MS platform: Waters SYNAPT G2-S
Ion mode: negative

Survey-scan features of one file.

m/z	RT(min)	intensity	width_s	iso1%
135.008	5.46	1.6e3	27	-
280.119	5.46	6.1e2	6	-
352.177	5.46	4.7e2	10	-
211.098	5.46	4.2e2	4	-
260.990	5.48	8.9e2	16	-
149.024	5.48	7.1e2	6	-
281.138	5.48	6.3e2	7	-
369.117	5.48	5.5e2	9	-
285.170	5.48	4.4e2	8	-
401.144	5.48	4.1e2	6	-
423.167	5.48	2.5e2	8	-
410.129	5.50	4.3e3	7	-
527.084	5.50	8.3e2	6	-
313.166	5.50	2.5e2	17	-
527.031	5.50	2.3e2	11	-
387.166	5.52	1.3e3	7	-
381.013	5.52	1.3e3	40	-
1001.460	5.52	9.5e2	8	75
273.170	5.52	5.6e2	8	-
475.126	5.52	5.4e2	8	-
373.186	5.52	3.7e2	5	-
225.112	5.52	3.7e2	6	-
478.117	5.52	3.6e2	6	-
329.029	5.52	2.8e2	7	-
251.129	5.52	2.6e2	10	-
445.208	5.52	2.6e2	47	-
243.124	5.54	3.0e3	6	21
199.134	5.54	7.4e2	5	-
265.106	5.54	6.8e2	11	-
259.098	5.54	6.0e2	4	-
234.974	5.54	5.9e2	12	-
343.211	5.54	5.2e2	8	-
268.155	5.54	4.9e2	8	-
240.124	5.54	3.7e2	9	-
547.016	5.54	2.7e2	23	-
405.174	5.54	2.6e2	14	-
290.105	5.54	2.2e2	7	-
1043.472	5.56	1.3e3	4	120
336.026	5.56	7.1e2	13	-
459.236	5.56	6.8e2	4	-
598.127	5.56	5.7e2	10	-
1187.543	5.56	5.7e2	4	-
537.127	5.56	3.0e2	4	-
242.140	5.58	3.5e3	5	22
116.035	5.58	1.5e3	5	-
270.134	5.58	8.6e2	7	-
337.019	5.58	5.1e2	9	-
371.208	5.58	4.5e2	6	-
266.139	5.58	3.2e2	8	-
196.098	5.59	2.2e3	4	-
397.149	5.59	1.5e3	4	-
557.134	5.59	1.0e3	20	-
453.175	5.59	7.4e2	5	-
301.071	5.59	5.6e2	8	-
413.182	5.59	5.4e2	4	-
345.155	5.59	4.6e2	6	-
527.046	5.59	3.9e2	7	-
364.017	5.59	2.4e2	4	-
109.029	5.61	2.2e3	79	7
477.142	5.61	5.1e2	4	-
447.130	5.61	5.0e2	5	-
312.124	5.61	4.9e2	5	-
333.773	5.61	4.1e2	11	-
509.017	5.61	4.1e2	18	-
229.144	5.61	3.7e2	4	-
313.126	5.61	2.5e2	8	-
1036.482	5.63	2.6e3	4	105
459.094	5.63	1.6e3	5	-
343.119	5.63	1.4e3	4	-
511.086	5.63	1.0e3	5	-
254.140	5.63	7.3e2	4	-
415.188	5.63	6.3e2	6	-
299.187	5.63	3.7e2	22	-
333.759	5.63	2.8e2	18	-
267.066	5.64	3.3e3	4	20
175.024	5.64	2.2e3	6	-
777.114	5.64	1.8e3	6	41
252.042	5.64	1.2e3	5	-
113.024	5.64	9.7e2	8	-
262.112	5.64	9.6e2	12	-
587.067	5.64	4.9e2	11	34
333.609	5.64	3.9e2	11	-
253.597	5.64	3.4e2	13	-
857.176	5.64	3.4e2	25	60
705.981	5.64	3.1e2	12	73
253.073	5.64	2.8e2	13	-
253.519	5.64	2.5e2	10	-
285.040	5.66	4.0e3	5	-
221.080	5.66	2.6e3	5	-
373.130	5.66	2.0e3	5	-
223.040	5.66	1.9e3	15	-
195.045	5.66	1.6e3	16	-
208.053	5.66	1.1e3	16	-
799.095	5.66	1.1e3	4	-
712.082	5.66	8.1e2	12	30
196.051	5.66	5.9e2	19	-
362.166	5.66	3.9e2	10	-
333.694	5.66	3.8e2	13	-
248.990	5.66	3.8e2	8	-
333.745	5.66	3.4e2	12	-
332.983	5.66	3.0e2	17	-
333.619	5.66	2.7e2	6	-
379.176	5.66	2.5e2	9	-
333.492	5.66	2.5e2	7	-
224.047	5.68	2.2e3	15	-
225.055	5.68	1.5e3	16	-
555.097	5.68	8.4e2	7	-
197.061	5.68	5.7e2	14	-
167.050	5.68	4.3e2	13	-
412.965	5.68	3.9e2	10	-
180.058	5.68	2.9e2	18	-
696.179	5.68	2.7e2	10	-
251.035	5.68	2.6e2	11	-
333.299	5.68	2.4e2	10	-
285.135	5.71	1.7e3	5	-
241.145	5.71	9.7e2	4	-
427.160	5.71	9.3e2	6	-
395.171	5.71	8.9e2	8	-
462.966	5.71	8.0e2	15	-
371.081	5.71	7.3e2	5	-
695.177	5.71	7.1e2	19	31
284.151	5.71	6.9e2	6	-
449.108	5.71	6.2e2	6	-
253.584	5.71	4.8e2	9	-
421.116	5.71	4.5e2	14	-
333.582	5.71	4.4e2	14	-
333.546	5.71	3.0e2	5	-
387.167	5.72	3.9e3	5	17
463.125	5.72	2.7e3	5	-
554.111	5.72	2.0e3	5	36
209.060	5.72	1.5e3	15	18
266.101	5.72	9.6e2	4	-
704.979	5.72	9.1e2	12	-
371.136	5.72	8.0e2	7	-
197.119	5.72	6.5e2	6	-
328.072	5.72	4.7e2	6	-
797.141	5.72	4.7e2	10	-
333.625	5.72	4.7e2	12	-
365.033	5.72	4.2e2	15	-
667.023	5.72	3.8e2	10	-
333.576	5.72	3.7e2	17	-
315.103	5.72	2.7e2	17	-
568.117	5.72	2.4e2	12	-
351.018	5.74	1.5e3	17	-
222.077	5.74	1.4e3	3	-
473.110	5.74	1.3e3	4	-
400.995	5.74	8.4e2	18	-
333.679	5.74	6.9e2	10	-
690.998	5.74	6.1e2	5	-
333.637	5.74	5.5e2	15	-
333.751	5.74	5.1e2	8	-
698.067	5.74	4.2e2	7	-
333.665	5.74	4.1e2	10	-
367.014	5.74	4.0e2	10	-
558.135	5.74	3.9e2	13	-
253.559	5.74	3.0e2	11	-
333.600	5.74	2.6e2	11	-
429.213	5.76	2.7e3	6	-
443.192	5.76	1.8e3	4	-
439.165	5.76	1.8e3	5	-
459.225	5.76	1.2e3	3	-
373.150	5.76	1.0e3	5	-
333.649	5.76	4.2e2	20	-
333.436	5.76	3.1e2	13	-
333.796	5.76	3.0e2	10	-
333.160	5.76	3.0e2	6	-
253.604	5.76	2.5e2	14	-
287.187	5.78	2.2e3	4	-
363.166	5.78	2.0e3	5	-
381.101	5.78	1.4e3	7	-
359.171	5.78	8.0e2	4	-
225.149	5.78	5.0e2	3	-
258.991	5.78	4.5e2	35	-
243.124	5.78	4.3e2	6	-
337.022	5.78	3.2e2	19	-
218.996	5.78	3.0e2	5	-
391.198	5.79	3.5e3	3	23
271.155	5.79	2.3e3	5	-
577.121	5.79	9.4e2	12	-
827.169	5.79	8.6e2	8	46
301.148	5.79	8.4e2	4	-
208.098	5.79	7.0e2	5	-
423.167	5.79	5.3e2	4	-
352.022	5.79	3.5e2	18	-
263.129	5.79	3.5e2	9	-
266.141	5.79	3.3e2	6	-
432.226	5.81	2.8e3	8	-
429.178	5.81	1.5e3	4	-
238.109	5.81	1.2e3	4	-
525.198	5.81	9.9e2	3	-
677.304	5.81	8.2e2	5	-
253.144	5.81	7.5e2	16	-
442.151	5.81	6.3e2	4	-
333.032	5.81	6.0e2	14	-
719.012	5.81	2.7e2	8	-
409.152	5.81	2.6e2	12	-
364.021	5.83	2.0e3	15	-
215.002	5.83	6.3e2	13	-
358.134	5.83	6.2e2	16	-
372.145	5.83	6.2e2	18	-
